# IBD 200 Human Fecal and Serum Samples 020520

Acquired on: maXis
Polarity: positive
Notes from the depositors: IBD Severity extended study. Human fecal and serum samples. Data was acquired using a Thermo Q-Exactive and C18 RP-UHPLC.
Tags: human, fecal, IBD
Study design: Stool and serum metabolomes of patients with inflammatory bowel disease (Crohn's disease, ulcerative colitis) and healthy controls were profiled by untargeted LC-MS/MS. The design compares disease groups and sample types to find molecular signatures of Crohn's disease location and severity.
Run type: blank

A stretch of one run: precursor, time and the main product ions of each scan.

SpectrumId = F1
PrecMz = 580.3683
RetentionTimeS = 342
 ProductMz     I(rel)
   104.110          8
   125.002          9
   184.075        100
   185.079         11
   277.211         14
   295.226         11
   305.245         10
   307.265          9
   319.223         22
   321.241         48
   323.224         10
   327.184          8
   478.335         10
   506.362         15
//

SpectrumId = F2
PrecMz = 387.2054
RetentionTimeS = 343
 ProductMz     I(rel)
    69.071         25
    81.069          6
    83.086         21
    84.962          6
   104.110          8
   155.146          8
   171.031          7
   176.935         10
   185.082          5
   185.153         11
   190.949          6
   327.179        100
   328.185         16
   357.190         27
//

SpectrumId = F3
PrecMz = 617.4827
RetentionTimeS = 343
 ProductMz     I(rel)
   184.075          4
   319.226        100
   320.230         19
   321.241         58
   322.245         11
   335.220          4
   540.008          7
//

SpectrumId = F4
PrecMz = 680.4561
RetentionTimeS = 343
 ProductMz     I(rel)
   184.074        100
   185.076          8
   319.227         11
   321.243          9
   322.244          4
   337.207          3
   367.265          4
   381.244         20
   382.244          5
   383.254          9
   385.255          4
   662.435          3
//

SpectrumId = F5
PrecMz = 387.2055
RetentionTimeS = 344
 ProductMz     I(rel)
    69.070          9
    83.086         12
    99.083          4
   125.132          9
   153.006          4
   185.157         10
   190.953          4
   201.065          4
   303.183          4
   319.229          4
   327.179        100
   328.183         17
   357.190         17
   387.201         35
//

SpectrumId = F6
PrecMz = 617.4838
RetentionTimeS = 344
 ProductMz     I(rel)
   184.075          4
   319.226        100
   320.230         21
   321.241         58
   322.245         10
   335.220          3
   540.006          4
//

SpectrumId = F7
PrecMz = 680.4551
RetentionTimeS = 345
 ProductMz     I(rel)
   104.109          4
   133.088          4
   184.075        100
   185.077          9
   319.227         14
   321.240          8
   381.248         19
   382.246          3
   383.256         11
   385.258          4
//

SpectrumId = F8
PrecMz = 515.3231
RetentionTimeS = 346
 ProductMz     I(rel)
    86.101          4
   104.108         34
   221.103          5
   239.113         11
   255.160          3
   277.215          5
   305.248          9
   313.272          5
   459.250        100
   460.251         17
   478.330          7
   513.270          4
   513.473          8
//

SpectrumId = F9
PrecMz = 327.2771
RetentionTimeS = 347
 ProductMz     I(rel)
    77.006        100
    81.070         15
    95.017         10
    95.087         10
    97.049         10
   117.040          8
   121.015         97
   122.017          8
   137.009         57
   138.989          7
   139.025          9
   153.004         25
   171.015         10
   275.154          7
//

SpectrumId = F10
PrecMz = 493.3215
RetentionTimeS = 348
 ProductMz     I(rel)
    86.097          7
   104.108         30
   125.001          8
   184.075        100
   185.077          4
   313.277          4
//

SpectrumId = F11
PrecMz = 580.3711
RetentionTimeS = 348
 ProductMz     I(rel)
    86.099          6
    89.060          9
   104.107         15
   184.075        100
   185.080          9
   277.212         16
   305.248          7
   307.264          6
   319.222          7
   321.240         38
   337.205          7
   353.199          6
   478.328         11
   506.358         11
//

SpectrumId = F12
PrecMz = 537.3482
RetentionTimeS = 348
 ProductMz     I(rel)
   179.119          5
   181.025          3
   184.076         13
   211.068          3
   221.102          3
   261.151          3
   280.237          3
   305.245         16
   321.244          3
   322.246          4
   478.330          7
   506.358          3
   535.379          3
   537.341        100
//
